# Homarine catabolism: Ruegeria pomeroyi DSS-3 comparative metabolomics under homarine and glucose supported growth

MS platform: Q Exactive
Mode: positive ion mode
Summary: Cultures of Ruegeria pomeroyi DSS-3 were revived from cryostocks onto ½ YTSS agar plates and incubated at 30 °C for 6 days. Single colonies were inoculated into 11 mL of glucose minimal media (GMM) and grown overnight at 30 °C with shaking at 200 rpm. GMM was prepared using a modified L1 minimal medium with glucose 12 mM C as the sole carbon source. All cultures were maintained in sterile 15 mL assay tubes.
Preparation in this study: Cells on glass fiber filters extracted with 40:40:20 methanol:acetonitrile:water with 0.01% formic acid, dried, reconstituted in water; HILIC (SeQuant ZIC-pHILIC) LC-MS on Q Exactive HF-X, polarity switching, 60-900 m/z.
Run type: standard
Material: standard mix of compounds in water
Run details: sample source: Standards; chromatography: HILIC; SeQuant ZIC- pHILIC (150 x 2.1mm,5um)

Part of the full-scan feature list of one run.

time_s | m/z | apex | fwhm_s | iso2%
1052 | 200.0880 | 1.5e4 | 32 | -
1053 | 75.0559 | 1.5e5 | 8 | -
1053 | 73.5323 | 2.1e4 | 12 | -
1053 | 267.1367 | 1.7e4 | 20 | -
1053 | 121.9733 | 1.7e4 | 78 | -
1053 | 101.9846 | 1.7e4 | 80 | -
1053 | 191.1640 | 6.4e4 | 22 | -
1053 | 203.9557 | 3.9e4 | 207 | -
1053 | 174.1125 | 1.7e4 | 24 | -
1054 | 298.9085 | 1.5e4 | 13 | -
1055 | 101.0713 | 1.0e5 | 13 | -
1055 | 233.1494 | 6.5e4 | 19 | -
1055 | 239.9846 | 1.9e4 | 23 | -
1055 | 193.1586 | 1.9e4 | 32 | -
1055 | 107.0859 | 1.8e4 | 35 | -
1055 | 214.1801 | 1.6e4 | 34 | -
1055 | 227.0179 | 1.5e4 | 48 | -
1056 | 76.0763 | 3.4e4 | 31 | -
1057 | 270.1661 | 3.9e4 | 19 | -
1057 | 133.0972 | 1.8e4 | 47 | -
1057 | 226.7693 | 1.6e4 | 33 | -
1058 | 84.0814 | 1.5e5 | 22 | -
1058 | 190.1570 | 1.1e5 | 22 | -
1058 | 144.1382 | 6.7e4 | 25 | -
1058 | 211.1417 | 2.6e4 | 21 | -
1058 | 441.9016 | 2.0e4 | 26 | -
1058 | 154.1226 | 1.8e4 | 110 | -
1058 | 492.3232 | 1.7e4 | 73 | -
1058 | 113.0601 | 1.5e4 | 13 | -
1059 | 64.0165 | 1.4e5 | 87 | -
1059 | 123.0806 | 2.6e4 | 37 | -
1059 | 67.0424 | 2.1e4 | 25 | -
1059 | 144.1020 | 1.7e4 | 67 | -
1060 | 138.0913 | 6.3e4 | 516 | -
1060 | 147.0916 | 4.0e4 | 290 | -
1060 | 112.0620 | 3.7e4 | 27 | -
1060 | 94.5460 | 3.5e4 | 19 | -
1060 | 269.1321 | 2.2e4 | 22 | -
1060 | 178.0580 | 1.9e4 | 63 | -
1060 | 167.1067 | 1.8e4 | 45 | -
1060 | 123.1170 | 1.8e4 | 44 | -
1060 | 200.0424 | 1.7e4 | 17 | -
1061 | 88.0762 | 1.3e5 | 206 | -
1061 | 122.5473 | 3.1e4 | 32 | -
1061 | 189.2968 | 2.0e4 | 9 | -
1061 | 86.0970 | 1.5e4 | 43 | -
1062 | 60.0564 | 2.9e4 | 77 | -
1062 | 216.0952 | 2.2e4 | 34 | -
1062 | 155.1067 | 1.8e4 | 23 | -
1062 | 102.0554 | 1.5e4 | 73 | -
1063 | 277.0978 | 1.6e4 | 13 | -
1064 | 141.0004 | 8.5e4 | 10 | -
1064 | 188.1281 | 1.9e4 | 9 | -
1064 | 125.0962 | 1.6e4 | 16 | -
1065 | 95.0496 | 5.3e4 | 8 | -
1065 | 75.1004 | 5.2e4 | 77 | -
1065 | 108.0811 | 3.8e4 | 9 | -
1065 | 400.8872 | 2.8e4 | 98 | -
1065 | 137.9804 | 2.3e4 | 47 | -
1065 | 172.0967 | 1.7e4 | 51 | -
1065 | 140.1069 | 1.5e4 | 13 | -
1065 | 259.1474 | 1.5e4 | 77 | -
1066 | 142.1226 | 1.9e4 | 179 | -
1066 | 149.0597 | 1.8e4 | 104 | -
1067 | 336.3259 | 1.6e4 | 8 | -
1068 | 135.1016 | 2.0e4 | 17 | -
1072 | 152.0818 | 1.7e4 | 41 | -
1072 | 141.0909 | 1.7e4 | 11 | -
1074 | 94.5463 | 3.7e4 | 14 | -
1074 | 84.0579 | 1.7e4 | 71 | -
1074 | 226.9363 | 1.6e4 | 47 | -
1074 | 314.9976 | 1.5e4 | 29 | -
1075 | 252.0453 | 1.7e4 | 18 | -
1075 | 156.1383 | 1.5e4 | 26 | -
1080 | 186.1853 | 1.5e4 | 41 | -
1082 | 188.9415 | 1.5e4 | 68 | -
1088 | 100.0248 | 6.4e4 | 145 | -
1088 | 95.0496 | 5.0e4 | 19 | -
1093 | 95.0496 | 5.2e4 | 12 | -
1093 | 239.9847 | 1.5e4 | 43 | -
1095 | 85.0766 | 5.9e4 | 4 | -
1095 | 103.0870 | 5.7e4 | 6 | -
1095 | 119.0835 | 1.7e4 | 109 | -
1095 | 76.0400 | 1.5e4 | 12 | -
1099 | 75.0560 | 1.4e5 | 46 | -
1104 | 94.5462 | 2.7e4 | 13 | -
1104 | 131.1180 | 1.7e4 | 25 | -
1113 | 198.0089 | 2.2e4 | 6 | -
1114 | 128.0707 | 1.8e4 | 7 | -
1117 | 95.0496 | 5.7e4 | 17 | -
1117 | 94.5460 | 3.0e4 | 11 | -
1121 | 75.0559 | 1.3e5 | 25 | -
1122 | 95.0496 | 6.0e4 | 7 | -
1126 | 75.0559 | 1.4e5 | 9 | -
1127 | 100.0761 | 1.2e5 | 190 | -
1127 | 107.0607 | 1.5e4 | 16 | -
1128 | 120.0558 | 1.6e4 | 12 | -
1129 | 179.0539 | 1.5e4 | 65 | -
1130 | 124.0588 | 1.7e4 | 73 | -
1130 | 108.0448 | 1.4e4 | 7 | -
1131 | 95.0496 | 5.9e4 | 7 | -
1131 | 286.2486 | 2.7e4 | 170 | -
1131 | 60.0815 | 1.5e4 | 31 | -
1133 | 93.0219 | 6.5e4 | 651 | -
1133 | 125.0823 | 3.4e4 | 22 | -
1133 | 152.0359 | 1.6e4 | 52 | -
1133 | 179.0351 | 1.5e4 | 13 | -
1133 | 86.0970 | 1.5e4 | 54 | -
1134 | 77.0393 | 1.6e4 | 98 | -
1134 | 164.0068 | 1.5e4 | 46 | -
1135 | 244.1114 | 8.3e4 | 41 | -
1135 | 396.9155 | 2.7e4 | 104 | -
1135 | 164.1363 | 2.1e4 | 9 | -
1135 | 125.1075 | 1.5e4 | 52 | -
1138 | 304.9913 | 2.2e4 | 48 | -
1143 | 162.0087 | 2.7e4 | 245 | -
1143 | 216.0952 | 2.0e4 | 31 | -
1143 | 159.0304 | 1.5e4 | 37 | -
1144 | 202.9174 | 2.0e4 | 42 | -
1146 | 105.0702 | 1.5e4 | 45 | -
1147 | 341.9419 | 1.9e4 | 116 | -
1150 | 234.1851 | 1.5e4 | 37 | -
1151 | 95.0496 | 6.2e4 | 23 | -
1151 | 94.5460 | 3.4e4 | 18 | -
1154 | 180.1090 | 1.6e4 | 108 | -
1157 | 363.9242 | 1.6e4 | 93 | -
1159 | 94.5457 | 3.2e4 | 15 | -
1159 | 171.1015 | 1.5e4 | 25 | -
1163 | 152.1070 | 1.7e4 | 24 | -
1164 | 94.5464 | 2.4e4 | 8 | -
1170 | 95.0496 | 6.4e4 | 21 | -
1176 | 391.9602 | 2.5e4 | 107 | -
1179 | 95.0496 | 5.8e4 | 4 | -
1180 | 94.5458 | 2.8e4 | 31 | -
1186 | 127.0728 | 2.3e4 | 146 | -
1193 | 136.1121 | 8.5e4 | 190 | -
1202 | 179.0604 | 1.5e4 | 14 | -
1204 | 61.0485 | 1.1e5 | 248 | -
1205 | 216.0949 | 1.6e4 | 10 | -
1206 | 94.5460 | 3.3e4 | 14 | -
1208 | 141.0909 | 1.6e4 | 9 | -
1208 | 155.1066 | 1.5e4 | 56 | -
1211 | 80.0501 | 1.6e5 | 70 | -
1211 | 95.0496 | 6.1e4 | 5 | -
1215 | 303.9579 | 1.9e4 | 31 | -
1216 | 82.0657 | 4.4e4 | 40 | -
1219 | 75.0559 | 1.4e5 | 99 | -
1221 | 95.0496 | 7.0e4 | 29 | -
1221 | 164.1281 | 2.7e4 | 31 | -
1224 | 274.2738 | 1.6e4 | 9 | -
1225 | 87.0922 | 5.2e4 | 5 | -
1225 | 146.1175 | 3.2e4 | 7 | -
1225 | 216.0950 | 1.9e4 | 40 | -
1227 | 94.5458 | 3.4e4 | 23 | -
1227 | 273.1629 | 2.5e4 | 34 | -
1227 | 353.2792 | 1.6e4 | 21 | -
1229 | 184.0373 | 1.7e4 | 63 | -
1231 | 61.0678 | 1.5e4 | 178 | -
1234 | 94.5473 | 2.2e4 | 10 | -
1235 | 75.0559 | 1.4e5 | 22 | -
1236 | 226.9363 | 1.6e4 | 73 | -
1239 | 186.9609 | 1.5e4 | 6 | -
1240 | 124.0758 | 1.7e4 | 55 | -
1241 | 94.5458 | 3.9e4 | 22 | -
1243 | 139.0754 | 1.5e4 | 134 | -
1245 | 175.1189 | 4.9e4 | 38 | -
1246 | 60.0674 | 4.1e4 | 372 | -
1248 | 171.1015 | 1.6e4 | 122 | -
1249 | 492.3230 | 1.7e4 | 47 | -
1249 | 141.0909 | 1.6e4 | 19 | -
1250 | 396.9156 | 2.0e4 | 60 | -
1250 | 216.0951 | 1.7e4 | 22 | -
1252 | 299.9425 | 1.6e4 | 84 | -
1258 | 95.0496 | 7.6e4 | 16 | -
1258 | 115.1232 | 2.3e4 | 92 | -
1259 | 73.0767 | 8.4e4 | 9 | -
1259 | 87.0922 | 5.1e4 | 4 | -
1259 | 156.9906 | 3.1e4 | 9 | -
1259 | 146.1175 | 2.3e4 | 6 | -
1259 | 179.0539 | 1.7e4 | 24 | -
1259 | 234.1336 | 1.7e4 | 8 | -
1259 | 139.1230 | 1.5e4 | 149 | -
1263 | 244.9341 | 2.0e4 | 44 | -
1264 | 75.0559 | 1.5e5 | 44 | -
1265 | 95.0496 | 7.5e4 | 8 | -
1266 | 94.5460 | 2.5e4 | 10 | -
1268 | 303.9584 | 1.6e4 | 76 | -
1269 | 216.0953 | 1.8e4 | 25 | -
1271 | 99.0557 | 5.4e4 | 521 | -
1275 | 222.9653 | 2.6e4 | 37 | -
1276 | 139.0502 | 1.6e4 | 146 | -
1277 | 77.0426 | 1.6e4 | 23 | -
1279 | 183.9392 | 1.5e4 | 51 | -
1280 | 120.0907 | 1.8e4 | 247 | -
1280 | 259.9161 | 1.7e4 | 30 | -
1281 | 199.9495 | 1.7e4 | 18 | -
1282 | 94.5463 | 2.8e4 | 19 | -
1283 | 100.0248 | 1.1e5 | 160 | -
1283 | 185.9405 | 1.6e4 | 42 | -
1284 | 117.1137 | 2.2e4 | 68 | -
1284 | 221.9868 | 1.5e4 | 74 | -
1285 | 304.2480 | 2.0e4 | 19 | -
1289 | 94.5460 | 3.6e4 | 14 | -
1291 | 240.0221 | 1.5e4 | 72 | -
1294 | 94.5473 | 2.0e4 | 9 | -
1295 | 92.0374 | 1.5e5 | 26 | -
1296 | 94.5457 | 3.2e4 | 30 | -
1301 | 128.1071 | 1.9e4 | 54 | -
1302 | 224.0997 | 1.9e4 | 18 | -
1306 | 75.0559 | 1.5e5 | 17 | -
1306 | 174.1124 | 1.5e4 | 73 | -
1309 | 103.0870 | 3.8e4 | 8 | -
1311 | 216.0948 | 1.8e4 | 18 | -
1312 | 86.0970 | 2.0e4 | 19 | -
1312 | 107.0607 | 1.8e4 | 15 | -
1312 | 277.0980 | 1.6e4 | 43 | -
1312 | 202.9972 | 1.4e4 | 27 | -
1313 | 112.0621 | 7.4e4 | 14 | -
1314 | 96.0561 | 3.4e4 | 15 | -
1314 | 120.0558 | 2.3e4 | 19 | -
1314 | 252.0454 | 1.8e4 | 75 | -
1314 | 70.0407 | 1.6e4 | 12 | -
1314 | 188.1281 | 1.4e4 | 206 | -
1315 | 61.0485 | 1.4e5 | 29 | -
1315 | 112.1124 | 5.5e4 | 643 | -
1315 | 159.0304 | 1.6e4 | 82 | -
1315 | 195.0653 | 1.6e4 | 78 | -
1315 | 165.0304 | 1.5e4 | 45 | -
1316 | 97.0513 | 1.5e4 | 29 | -
1317 | 92.0374 | 1.3e5 | 70 | -
1317 | 240.1423 | 1.7e4 | 66 | -
1320 | 216.0952 | 2.7e4 | 21 | -
1321 | 100.0761 | 1.1e5 | 172 | -
1322 | 75.0560 | 1.6e5 | 37 | -
1322 | 139.0865 | 1.5e4 | 20 | -
1322 | 128.9536 | 1.2e5 | 101 | -
1322 | 95.0496 | 1.0e5 | 65 | -
1325 | 151.0970 | 1.5e4 | 17 | -
1327 | 260.9121 | 1.5e4 | 45 | -
1328 | 202.9973 | 1.5e4 | 58 | -
1329 | 94.5459 | 2.8e4 | 16 | -
1329 | 96.0812 | 1.6e4 | 98 | -
1330 | 130.9330 | 1.6e4 | 49 | -
1335 | 139.0866 | 1.5e4 | 49 | -
1338 | 223.0964 | 1.1e5 | 768 | -
1338 | 122.9700 | 2.0e4 | 31 | -
1339 | 94.5458 | 3.0e4 | 17 | -
1341 | 177.0546 | 1.2e5 | 765 | -
1341 | 188.9415 | 1.7e4 | 72 | -
1342 | 150.0914 | 1.6e4 | 85 | -
1343 | 101.1078 | 2.1e4 | 21 | -
1346 | 98.0969 | 1.7e4 | 19 | -
1347 | 95.0496 | 1.0e5 | 12 | -
1349 | 187.9780 | 2.0e4 | 65 | -
1349 | 178.0579 | 1.8e4 | 69 | -
1349 | 202.9174 | 1.8e4 | 62 | -
1351 | 150.0267 | 3.8e4 | 243 | -
1351 | 202.9218 | 2.7e4 | 24 | -
1351 | 186.1852 | 1.6e4 | 51 | -
1352 | 174.1125 | 1.6e4 | 52 | -
1354 | 171.1379 | 1.5e4 | 131 | -
1356 | 94.5459 | 3.5e4 | 28 | -
1356 | 260.9121 | 1.5e4 | 27 | -
1357 | 119.0832 | 1.5e4 | 50 | -
1357 | 95.0496 | 8.8e4 | 10 | -
1359 | 137.0710 | 1.6e4 | 23 | -
1361 | 136.9498 | 1.8e4 | 95 | -
1366 | 95.0496 | 1.1e5 | 6 | -
1366 | 172.1161 | 1.6e4 | 64 | -
1372 | 119.0829 | 1.8e4 | 25 | -
1372 | 199.9495 | 1.6e4 | 18 | -
1375 | 162.9290 | 4.7e4 | 532 | -
1375 | 256.9834 | 1.5e4 | 54 | -
1376 | 221.0710 | 1.6e4 | 16 | -
1377 | 221.9868 | 1.8e4 | 59 | -
1377 | 390.9395 | 1.5e4 | 47 | -
1378 | 124.0970 | 1.5e4 | 7 | -
1379 | 144.1383 | 1.5e4 | 4 | -
1380 | 334.0896 | 1.5e4 | 22 | -
1381 | 223.9866 | 4.5e4 | 66 | -
1381 | 227.0180 | 3.1e4 | 15 | -
1381 | 240.1423 | 1.5e4 | 10 | -
1382 | 156.1020 | 1.5e4 | 14 | -
1383 | 75.0560 | 1.6e5 | 39 | -
1383 | 346.9501 | 1.8e4 | 42 | -
1383 | 127.0503 | 1.6e4 | 23 | -
1383 | 303.9590 | 1.5e4 | 18 | -
1384 | 218.9841 | 2.4e4 | 52 | -
1384 | 396.9698 | 1.9e4 | 21 | -
1385 | 236.9531 | 2.4e4 | 65 | -
1385 | 185.0576 | 1.6e4 | 28 | -
1386 | 95.0496 | 1.5e5 | 20 | -
1386 | 222.9525 | 2.1e4 | 51 | -
1387 | 219.9892 | 4.3e4 | 143 | -
1387 | 223.9543 | 1.9e4 | 36 | -
1387 | 362.9268 | 1.8e4 | 11 | -
1388 | 94.5460 | 3.9e4 | 24 | -
1388 | 145.9343 | 1.5e4 | 27 | -
1389 | 284.9879 | 4.8e4 | 97 | -
1389 | 238.9881 | 3.3e4 | 42 | -
1389 | 144.0429 | 2.0e4 | 41 | -
1389 | 201.9727 | 1.9e4 | 28 | -
1389 | 183.0815 | 1.7e4 | 7 | -
1390 | 203.0067 | 6.1e4 | 66 | -
1390 | 260.9974 | 2.7e4 | 35 | -
1390 | 437.9965 | 1.8e4 | 35 | -
1391 | 163.0328 | 8.4e4 | 586 | -
1391 | 231.9828 | 7.8e4 | 107 | -
1391 | 143.0551 | 1.6e4 | 25 | -
1392 | 239.0213 | 6.3e4 | 93 | -
1392 | 239.9848 | 3.5e4 | 54 | -
1392 | 259.9631 | 1.8e4 | 27 | -
1392 | 281.9705 | 1.7e4 | 25 | -
1392 | 245.0198 | 1.5e4 | 48 | -
1392 | 245.9685 | 1.5e4 | 61 | -
1393 | 190.9564 | 2.3e4 | 32 | -
1393 | 222.0241 | 1.9e4 | 42 | -
1393 | 120.0559 | 1.7e4 | 10 | -
1393 | 183.9392 | 1.6e4 | 11 | -
1393 | 117.1025 | 1.6e4 | 8 | -
1394 | 60.0673 | 2.9e4 | 10 | -
1394 | 223.0208 | 2.3e4 | 40 | -
1394 | 107.0859 | 1.8e4 | 19 | -
1394 | 197.9719 | 1.6e4 | 60 | -
1395 | 313.0002 | 1.0e5 | 139 | -
1395 | 241.0187 | 2.9e4 | 49 | -
1395 | 311.9660 | 1.9e4 | 32 | -
1396 | 101.0255 | 4.6e4 | 20 | -
1396 | 104.0495 | 2.1e4 | 11 | -
1397 | 240.0221 | 2.8e4 | 44 | -
1397 | 132.9659 | 2.2e4 | 13 | -
1397 | 127.0741 | 1.6e4 | 43 | -
1398 | 94.5461 | 4.7e4 | 13 | -
1398 | 152.1281 | 1.8e4 | 30 | -
1398 | 144.0655 | 1.5e4 | 34 | -
1398 | 179.0540 | 1.5e4 | 21 | -
1399 | 199.0059 | 4.7e4 | 75 | -
1399 | 210.0724 | 1.5e4 | 11 | -
1400 | 116.0021 | 1.3e5 | 32 | -
1400 | 225.0206 | 9.0e4 | 116 | -
1400 | 221.0169 | 4.6e4 | 81 | -
1400 | 94.5462 | 4.5e4 | 7 | -
1400 | 267.9764 | 3.6e4 | 49 | -
1400 | 176.0254 | 1.8e4 | 28 | -
1400 | 224.0549 | 1.6e4 | 50 | -
1400 | 141.0910 | 1.5e4 | 38 | -
1401 | 60.0673 | 3.1e4 | 7 | -
1401 | 201.0302 | 2.4e4 | 60 | -
1401 | 304.9367 | 2.2e4 | 85 | -
1401 | 307.9562 | 1.8e4 | 33 | -
1402 | 183.0284 | 8.9e4 | 133 | -
1402 | 220.9901 | 1.6e4 | 78 | -
1402 | 274.9859 | 1.5e4 | 13 | -
1402 | 137.9838 | 1.0e5 | 627 | -
1402 | 182.0313 | 7.9e4 | 92 | -
1402 | 237.9872 | 7.4e4 | 115 | -
1402 | 167.0128 | 7.3e4 | 114 | -
1402 | 168.0437 | 4.5e4 | 57 | -
1402 | 122.5473 | 3.5e4 | 10 | -
1402 | 179.0104 | 2.3e4 | 43 | -
1402 | 138.0275 | 2.3e4 | 48 | -
1402 | 199.9962 | 2.1e4 | 22 | -
1402 | 271.0080 | 1.9e4 | 28 | -
1402 | 345.9158 | 1.6e4 | 26 | -
1402 | 171.0434 | 1.6e4 | 8 | -
1402 | 243.0313 | 1.5e4 | 31 | -
1402 | 128.0456 | 1.5e4 | 19 | -
1403 | 112.0621 | 4.9e4 | 24 | -
1403 | 124.0040 | 3.9e4 | 250 | -
1403 | 261.9462 | 3.6e4 | 67 | -
1403 | 247.9604 | 2.7e4 | 79 | -
1403 | 184.0373 | 2.4e4 | 38 | -
1403 | 200.0341 | 2.3e4 | 59 | -
1403 | 86.0970 | 2.1e4 | 7 | -
1403 | 259.0206 | 2.1e4 | 32 | -
1403 | 169.1223 | 1.7e4 | 27 | -
1403 | 145.0189 | 1.5e4 | 17 | -
1404 | 199.0414 | 1.5e5 | 123 | -
1404 | 221.0233 | 6.5e4 | 110 | -
1404 | 192.0617 | 4.8e4 | 70 | -
1404 | 207.0727 | 2.8e4 | 43 | -
1404 | 186.0544 | 2.3e4 | 20 | -
1404 | 414.9803 | 1.8e4 | 36 | -
1404 | 219.9833 | 1.8e4 | 77 | -
1404 | 124.0508 | 1.5e4 | 13 | -
1405 | 182.0237 | 9.1e4 | 95 | -
1405 | 124.0871 | 6.7e4 | 9 | -
1405 | 269.0105 | 5.4e4 | 91 | -
1405 | 237.0009 | 3.6e4 | 89 | -
1405 | 124.0374 | 3.3e4 | 126 | -
1405 | 123.0919 | 1.6e4 | 12 | -
1405 | 103.5512 | 1.6e4 | 21 | -
1405 | 107.0608 | 1.5e4 | 11 | -
1406 | 403.9374 | 2.5e4 | 84 | -
1406 | 259.9632 | 2.2e4 | 33 | -
1406 | 108.0448 | 1.7e4 | 30 | -
1406 | 141.0139 | 1.5e4 | 48 | -
1406 | 98.0969 | 1.5e4 | 21 | -
1407 | 60.0673 | 2.8e4 | 10 | -
1407 | 163.0753 | 1.8e4 | 31 | -
